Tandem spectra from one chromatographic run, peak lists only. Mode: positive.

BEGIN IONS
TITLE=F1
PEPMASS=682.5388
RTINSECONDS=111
210.125 100
455.206 47
228.146 41
555.239 33
211.157 21
618.460 16
636.112 13
665.399 13
472.022 12
481.589 12
413.209 12
589.928 10
592.929 10
556.335 10
503.272 10
472.820 8
423.803 8
606.664 8
313.272 7
554.022 7
456.459 7
635.243 7
472.963 7
647.397 7
493.966 7
328.168 7
654.237 6
575.961 6
619.090 6
637.866 6
656.084 6
600.709 6
493.428 6
555.361 5
548.210 5
621.334 5
END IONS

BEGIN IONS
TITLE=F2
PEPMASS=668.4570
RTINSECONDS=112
210.115 100
196.115 47
214.101 46
555.316 38
587.741 38
441.237 35
650.946 31
627.541 31
620.056 29
650.060 27
628.272 24
537.991 23
211.223 23
541.214 22
649.375 21
642.366 21
228.149 20
641.772 20
472.315 20
227.964 19
603.053 18
540.492 18
542.220 17
640.731 16
634.741 16
292.834 15
459.053 15
338.053 13
473.178 13
328.124 13
515.116 13
200.147 12
457.230 12
284.959 11
197.146 10
621.241 10
END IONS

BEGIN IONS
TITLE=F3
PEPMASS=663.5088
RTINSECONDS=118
607.276 100
551.258 86
608.338 42
552.233 39
495.260 20
496.170 15
383.053 15
617.991 11
562.241 10
603.928 10
621.897 9
654.928 9
423.108 9
409.053 9
607.809 8
601.990 7
530.273 7
638.520 7
591.710 7
616.103 7
553.389 7
649.678 6
378.061 6
333.021 6
589.459 6
647.866 6
522.303 6
453.897 6
483.804 6
410.178 6
598.997 5
549.303 5
553.746 5
618.616 5
627.896 5
640.089 5
END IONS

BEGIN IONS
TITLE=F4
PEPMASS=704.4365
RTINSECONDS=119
577.279 100
350.189 48
477.300 25
682.632 19
683.372 19
659.806 16
441.335 16
657.665 14
656.710 13
351.089 13
561.053 12
685.370 12
667.952 12
662.210 11
460.180 11
232.190 10
654.741 10
433.084 10
663.428 10
637.898 10
332.054 9
644.777 9
622.897 9
686.222 9
569.053 9
681.336 8
578.363 8
675.307 8
686.012 8
435.085 7
583.678 7
641.988 7
639.898 6
685.129 6
639.053 5
313.240 5
END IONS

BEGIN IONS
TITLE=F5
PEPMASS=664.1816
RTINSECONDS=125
607.289 100
551.234 48
608.273 40
552.289 29
334.199 16
386.866 11
452.898 10
440.116 10
647.475 9
590.645 8
335.085 8
609.039 8
609.276 7
601.203 7
662.238 7
646.809 7
332.053 7
648.274 7
599.116 7
635.461 6
608.590 6
420.899 6
569.772 6
553.383 5
495.149 5
628.182 5
491.024 5
619.868 5
203.084 5
425.395 5
337.085 5
618.835 5
306.104 5
454.991 5
409.178 4
454.304 4
END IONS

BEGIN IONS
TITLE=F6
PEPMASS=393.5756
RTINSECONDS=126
268.125 100
267.116 71
371.171 56
376.205 51
259.294 51
269.172 40
251.160 31
211.177 30
279.088 27
375.284 26
331.928 24
173.080 23
323.359 23
293.122 21
263.116 20
307.084 20
208.210 20
329.038 19
252.116 17
291.178 16
253.991 16
209.990 16
377.199 15
114.084 12
312.085 12
281.928 11
299.148 11
308.147 10
348.336 10
161.053 10
261.803 10
133.053 9
335.021 9
352.022 9
347.928 9
281.302 8
END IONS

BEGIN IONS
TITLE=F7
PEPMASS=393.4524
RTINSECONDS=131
269.062 100
268.075 93
376.355 81
267.115 64
265.170 58
377.212 57
251.213 50
363.835 49
332.019 46
250.961 45
354.209 44
353.428 41
198.988 38
375.275 36
324.213 31
335.388 29
333.148 28
295.242 26
243.147 25
173.084 24
238.144 23
269.196 22
285.178 21
311.928 20
373.462 20
291.178 19
351.928 18
371.428 17
209.052 16
162.022 16
378.022 16
379.209 15
334.021 15
362.897 15
369.772 15
223.022 14
END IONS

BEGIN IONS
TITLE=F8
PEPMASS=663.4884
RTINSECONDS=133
607.300 100
551.304 61
608.309 35
552.314 30
559.573 12
549.209 10
627.982 8
497.174 8
596.741 7
645.088 6
601.086 6
580.272 6
337.147 6
335.135 5
643.913 5
572.867 5
408.897 5
527.180 5
550.343 5
597.832 5
651.709 4
599.875 4
625.785 4
355.678 4
334.141 4
END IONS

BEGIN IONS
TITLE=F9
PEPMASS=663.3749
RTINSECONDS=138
607.359 100
551.300 65
608.333 44
552.136 31
595.993 14
494.995 13
495.213 12
334.105 12
496.265 11
628.228 11
556.586 10
439.242 10
534.945 9
599.179 9
644.659 8
452.946 8
530.928 7
219.834 6
631.834 6
536.044 6
452.120 6
615.179 6
533.584 5
646.484 5
571.084 5
590.779 5
550.866 5
459.772 5
643.953 5
576.023 5
620.036 5
511.909 5
586.717 5
407.944 4
572.617 4
384.022 4
END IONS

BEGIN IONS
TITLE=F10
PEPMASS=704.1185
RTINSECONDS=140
350.144 100
577.316 87
682.371 86
665.416 50
680.884 50
578.431 47
560.428 40
685.592 32
420.022 31
588.084 27
333.116 24
673.147 22
593.054 21
684.709 20
595.084 19
658.074 19
647.803 19
702.523 18
689.443 18
374.052 17
558.963 17
494.210 17
603.553 16
578.242 16
695.991 15
624.116 15
466.960 15
430.087 15
432.022 14
529.990 14
562.241 13
590.397 13
656.129 13
531.990 13
638.839 13
696.928 12
END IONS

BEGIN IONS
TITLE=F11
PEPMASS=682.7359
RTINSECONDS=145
210.110 100
555.192 48
228.101 44
556.291 18
455.252 17
211.257 14
456.229 14
654.192 10
472.207 10
619.148 10
450.991 9
664.492 8
634.868 8
200.118 8
473.221 8
455.468 8
557.375 8
490.678 7
652.834 7
673.179 7
585.008 6
664.964 6
522.897 6
312.209 6
438.398 6
663.133 6
666.275 6
622.915 6
619.896 5
640.751 5
674.999 5
399.835 5
617.177 5
651.990 5
638.244 5
620.865 5
END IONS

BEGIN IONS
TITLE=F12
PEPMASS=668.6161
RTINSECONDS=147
210.179 100
541.244 44
555.225 31
455.212 28
527.790 28
196.065 23
228.138 23
214.150 22
274.897 20
649.115 19
561.004 18
587.774 18
651.329 17
606.060 17
620.857 16
649.468 15
606.829 15
542.024 13
211.116 13
538.709 13
491.743 12
356.084 12
660.147 12
646.616 11
422.084 11
643.117 11
314.303 10
231.022 10
544.773 9
457.460 9
441.235 9
623.866 9
500.991 9
429.092 9
618.615 9
599.334 8
END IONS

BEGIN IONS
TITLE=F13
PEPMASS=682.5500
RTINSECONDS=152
210.157 100
228.127 65
555.295 65
636.811 23
455.256 19
673.117 16
428.307 15
472.232 15
610.554 13
647.193 13
569.330 12
648.866 11
653.954 11
647.840 10
663.746 10
663.041 10
200.173 9
666.168 9
635.116 9
637.897 8
473.993 8
671.950 7
656.181 7
632.870 7
473.159 7
618.150 7
665.866 6
655.365 6
619.899 6
608.272 6
662.647 6
560.397 6
661.554 6
592.212 5
556.263 5
402.490 5
END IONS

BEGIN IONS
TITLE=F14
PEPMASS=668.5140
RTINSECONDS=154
210.121 100
541.269 100
441.140 93
640.260 82
605.164 58
196.149 57
513.303 49
659.009 45
228.155 44
556.991 41
523.147 41
500.806 41
388.210 37
620.315 35
429.024 34
649.918 34
641.215 33
414.054 32
624.036 32
621.851 32
592.272 32
561.960 31
214.063 30
474.122 30
665.710 27
593.209 26
444.742 25
635.428 24
603.834 23
617.283 22
542.991 22
643.365 22
412.053 21
409.115 21
337.195 21
657.929 21
END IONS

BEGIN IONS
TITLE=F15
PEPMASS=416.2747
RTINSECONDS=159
245.043 100
228.046 94
405.147 83
323.116 82
397.148 75
400.154 54
259.147 53
399.207 50
235.178 48
398.151 39
372.089 39
379.897 30
261.960 29
368.240 27
385.241 26
387.049 24
310.148 24
354.147 24
336.084 24
409.467 23
317.115 23
264.896 22
229.115 19
397.866 18
338.053 18
368.959 14
376.179 13
373.052 12
379.302 10
333.865 9
334.121 9
313.803 8
339.048 6
220.173 6
352.985 5
303.174 5
END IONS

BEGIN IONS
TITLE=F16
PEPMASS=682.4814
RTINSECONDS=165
210.113 100
228.119 50
555.237 49
640.272 31
605.053 23
455.216 19
472.206 18
467.022 16
662.189 16
662.970 15
462.065 15
654.282 14
619.622 13
211.036 12
200.031 12
456.098 12
633.121 12
619.069 12
455.530 11
637.398 11
403.025 11
621.741 11
472.993 10
201.178 9
506.960 9
633.867 9
600.928 8
645.056 8
552.209 8
625.431 8
627.064 8
646.835 8
492.500 8
427.851 8
578.429 7
277.116 7
END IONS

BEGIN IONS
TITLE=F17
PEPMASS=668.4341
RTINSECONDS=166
649.041 100
210.139 92
228.144 66
605.303 63
640.291 58
619.928 58
526.898 52
294.178 51
327.022 50
594.522 49
200.165 48
531.435 47
652.180 44
557.110 43
211.089 42
625.615 42
455.385 41
472.430 41
214.178 36
619.022 34
610.527 34
499.952 32
458.891 32
649.994 32
496.516 32
624.056 31
560.053 28
621.618 26
641.994 25
579.053 24
604.179 24
335.147 24
459.181 24
472.024 23
442.087 23
602.085 23
END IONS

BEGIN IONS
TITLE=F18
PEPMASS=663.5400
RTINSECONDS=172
607.278 100
551.341 51
608.272 50
552.262 30
652.852 17
609.305 16
600.048 13
646.175 13
602.091 11
419.928 10
553.130 9
461.137 9
435.235 9
645.737 9
335.189 8
599.022 8
644.720 7
551.574 7
495.194 7
434.272 7
548.053 7
491.115 6
468.197 6
599.801 6
561.842 6
645.115 6
617.647 5
612.804 5
630.897 5
586.959 5
550.941 5
643.958 5
617.916 5
240.115 5
380.897 5
584.991 5
END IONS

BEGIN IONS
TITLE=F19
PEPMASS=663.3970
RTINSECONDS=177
607.283 100
551.266 53
608.252 31
552.213 24
495.241 21
644.974 18
590.203 16
617.986 15
581.053 15
622.116 14
654.866 13
644.177 12
385.960 12
350.004 11
514.897 11
645.196 10
647.296 10
409.835 9
574.105 9
413.217 8
490.084 8
203.076 8
468.697 7
572.198 7
587.865 7
608.897 7
616.007 6
637.240 6
631.241 6
598.784 6
616.772 6
483.991 6
453.209 6
619.172 6
551.627 6
560.147 5
END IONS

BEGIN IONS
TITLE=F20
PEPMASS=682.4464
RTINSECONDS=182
210.121 100
555.230 41
211.158 31
228.066 28
659.960 17
665.918 16
665.336 16
618.935 15
636.834 15
456.301 14
664.463 14
664.097 13
440.334 13
654.959 12
580.993 12
425.116 11
666.054 11
671.562 10
472.119 10
645.961 10
200.100 10
658.901 10
568.807 10
472.804 9
509.178 9
529.147 8
201.116 8
640.147 8
610.803 8
662.277 8
619.582 8
249.178 8
438.055 7
510.053 7
374.053 7
629.102 7
END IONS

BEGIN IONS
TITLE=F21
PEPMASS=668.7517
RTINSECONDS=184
210.126 100
228.062 72
649.170 69
457.083 68
541.289 67
328.171 67
646.306 61
640.252 59
624.639 53
624.167 51
650.240 49
643.835 47
555.870 41
605.891 39
215.115 38
637.814 37
543.171 36
623.960 34
494.022 33
621.147 33
199.866 32
579.586 31
638.305 30
621.881 30
456.329 29
421.965 27
457.962 25
481.928 24
555.189 24
533.889 23
462.960 23
518.897 22
276.928 22
448.866 22
601.773 22
533.148 21
END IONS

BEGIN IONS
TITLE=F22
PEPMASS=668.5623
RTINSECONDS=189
210.155 100
228.115 59
651.988 55
621.082 49
395.980 48
541.266 32
619.006 31
658.116 29
555.286 28
640.349 26
379.022 26
623.057 26
454.898 26
622.744 25
435.085 25
650.991 25
395.180 24
604.022 22
622.145 22
594.214 22
229.116 22
601.278 21
605.720 21
412.178 21
543.928 21
579.959 21
508.959 20
639.965 20
240.209 20
507.741 20
637.970 20
644.459 20
649.828 20
456.524 19
457.273 19
638.277 19
END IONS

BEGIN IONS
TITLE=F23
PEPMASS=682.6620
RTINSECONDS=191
210.168 100
228.163 45
555.125 24
455.351 23
472.258 18
664.997 16
473.337 16
570.016 15
664.004 14
569.077 13
556.198 11
583.003 11
555.389 11
405.897 9
636.104 9
532.147 9
532.922 9
619.035 9
438.887 8
646.048 8
472.717 8
665.613 8
637.083 7
625.344 7
634.132 7
647.858 7
280.209 6
607.116 6
438.717 6
629.803 6
529.897 6
635.689 6
263.241 6
592.986 6
634.788 5
229.199 5
END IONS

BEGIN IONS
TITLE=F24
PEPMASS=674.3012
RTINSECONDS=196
504.168 100
505.149 28
244.124 20
506.197 5
654.928 4
END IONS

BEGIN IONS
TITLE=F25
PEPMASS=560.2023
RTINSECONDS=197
217.052 100
344.140 20
498.072 16
372.334 13
356.898 11
472.431 11
380.679 11
515.124 10
508.397 10
541.086 10
467.022 10
541.966 10
514.108 9
497.072 9
371.137 9
439.303 9
284.709 8
536.804 8
463.865 8
392.897 7
408.991 7
540.668 7
475.085 7
472.868 7
542.210 7
384.210 7
543.079 7
424.772 7
500.022 6
423.209 6
286.084 6
230.935 6
462.115 6
516.013 6
293.070 6
277.991 6
END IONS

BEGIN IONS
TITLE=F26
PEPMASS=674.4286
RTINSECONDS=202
504.162 100
505.238 27
244.112 21
245.132 5
END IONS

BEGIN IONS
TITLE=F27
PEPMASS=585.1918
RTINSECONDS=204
344.110 100
522.109 42
568.010 20
567.193 19
339.162 19
521.014 18
468.169 18
486.166 17
345.207 17
352.116 16
566.956 15
410.235 15
523.172 14
227.049 14
566.017 14
371.206 12
551.083 10
523.850 10
397.026 10
539.138 9
417.209 8
472.251 8
547.898 8
357.208 8
386.960 7
378.960 7
390.959 7
487.338 7
196.959 7
373.991 6
438.245 6
256.129 6
506.211 6
369.095 6
226.170 6
340.022 6
END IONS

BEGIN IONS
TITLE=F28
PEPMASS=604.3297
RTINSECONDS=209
489.174 100
490.171 34
326.120 16
461.169 15
360.171 11
227.103 7
462.117 6
441.192 4
END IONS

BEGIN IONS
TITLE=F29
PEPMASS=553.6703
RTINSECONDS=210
244.079 100
245.107 39
343.107 15
227.128 14
537.029 8
536.205 7
310.210 7
544.897 6
547.179 5
519.036 5
406.115 4
306.070 4
END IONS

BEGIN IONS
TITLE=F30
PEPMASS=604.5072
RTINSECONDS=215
489.148 100
490.145 32
360.165 13
461.199 12
326.152 10
491.172 7
227.104 5
END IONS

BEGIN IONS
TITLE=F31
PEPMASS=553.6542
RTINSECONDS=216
244.168 100
245.047 94
536.140 49
534.546 40
536.890 35
419.160 33
535.161 33
535.892 31
476.772 31
343.190 29
453.980 29
506.398 28
505.858 24
239.960 22
355.209 21
179.834 20
451.070 19
506.923 19
491.025 17
550.710 16
450.137 16
230.154 16
394.993 15
352.991 15
350.866 14
420.148 14
508.963 14
371.991 14
460.936 14
245.253 13
344.182 13
194.992 13
529.022 12
435.241 12
367.118 12
309.964 12
END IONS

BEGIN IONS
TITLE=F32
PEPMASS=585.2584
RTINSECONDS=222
277.111 100
567.056 96
553.918 76
568.905 69
510.843 68
344.057 66
568.290 65
345.155 62
549.136 58
525.094 58
567.892 51
454.210 50
565.966 49
472.119 49
558.890 48
342.209 47
565.616 46
212.145 45
485.244 45
447.066 44
556.649 44
512.014 43
493.927 43
526.241 42
521.017 42
542.932 41
551.193 40
522.066 40
471.211 40
566.766 40
503.983 39
555.933 39
243.178 38
231.053 38
432.276 38
464.491 37
END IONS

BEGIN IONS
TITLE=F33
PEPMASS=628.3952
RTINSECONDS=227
415.122 100
416.199 20
609.086 17
565.102 12
284.049 10
611.128 9
610.876 9
567.105 9
357.082 8
610.028 7
355.904 7
497.040 7
257.116 7
566.019 7
423.242 7
465.996 6
549.150 6
417.138 6
498.193 6
555.136 5
508.553 5
605.630 5
616.084 5
444.060 5
362.022 5
554.118 5
409.084 5
471.910 5
495.897 4
581.775 4
612.234 4
499.155 4
435.193 4
506.203 4
358.148 4
END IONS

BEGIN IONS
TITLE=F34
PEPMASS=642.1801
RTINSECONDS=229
472.178 100
473.178 27
525.186 24
624.243 7
526.239 5
355.153 5
226.124 5
END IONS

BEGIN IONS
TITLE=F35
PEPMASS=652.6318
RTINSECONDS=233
440.221 100
244.085 54
441.226 18
245.138 9
409.235 9
227.077 5
END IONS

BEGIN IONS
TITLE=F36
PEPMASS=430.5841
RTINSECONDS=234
412.309 100
234.168 62
411.031 53
398.327 46
267.155 44
269.089 39
219.121 34
209.079 29
169.115 26
368.209 26
394.263 24
399.269 20
261.165 20
203.083 19
126.145 18
247.991 18
235.134 18
423.209 18
284.106 17
249.089 17
296.017 17
214.960 16
207.151 16
145.125 15
194.108 15
361.087 15
358.079 14
157.140 14
413.366 13
272.097 13
128.022 13
398.991 13
221.099 12
177.959 12
419.022 12
190.950 11
END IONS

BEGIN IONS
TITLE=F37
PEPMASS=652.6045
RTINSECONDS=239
440.190 100
244.082 60
441.199 27
409.203 14
427.242 13
245.139 11
430.915 6
442.127 5
606.017 5
227.079 5
432.100 5
410.226 4
END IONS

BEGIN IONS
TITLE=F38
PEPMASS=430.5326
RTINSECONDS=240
413.163 100
411.217 67
267.213 38
401.142 34
195.126 32
398.170 29
412.250 29
244.116 27
409.928 27
411.877 26
253.835 26
367.984 25
338.053 23
399.362 22
180.084 22
320.116 21
368.872 21
305.011 20
373.991 20
379.144 20
360.099 20
354.147 19
397.202 19
384.101 19
393.114 18
425.885 18
236.053 17
310.022 17
217.147 17
415.053 16
394.399 15
251.084 15
393.302 15
245.990 15
369.151 15
375.115 15
END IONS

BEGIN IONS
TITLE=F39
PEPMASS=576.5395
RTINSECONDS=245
461.233 100
326.173 91
251.132 54
211.115 41
462.222 27
183.144 21
327.152 20
223.135 12
433.281 11
252.103 9
558.269 8
439.226 8
392.277 5
212.173 5
440.249 5
463.269 5
END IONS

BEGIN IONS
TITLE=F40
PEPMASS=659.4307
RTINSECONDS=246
489.161 100
245.113 41
490.105 26
415.151 14
387.221 5
END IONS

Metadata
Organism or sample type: Fungi
Mass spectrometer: amaZon X
Study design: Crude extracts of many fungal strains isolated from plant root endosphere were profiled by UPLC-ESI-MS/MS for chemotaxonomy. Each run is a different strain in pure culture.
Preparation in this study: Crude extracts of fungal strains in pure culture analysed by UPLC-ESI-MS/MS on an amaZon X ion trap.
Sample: method: UPLC-ESI-MS/MS, amaZon X; material: crude extract of pure fungal culture; setting: root endosphere isolate
Project: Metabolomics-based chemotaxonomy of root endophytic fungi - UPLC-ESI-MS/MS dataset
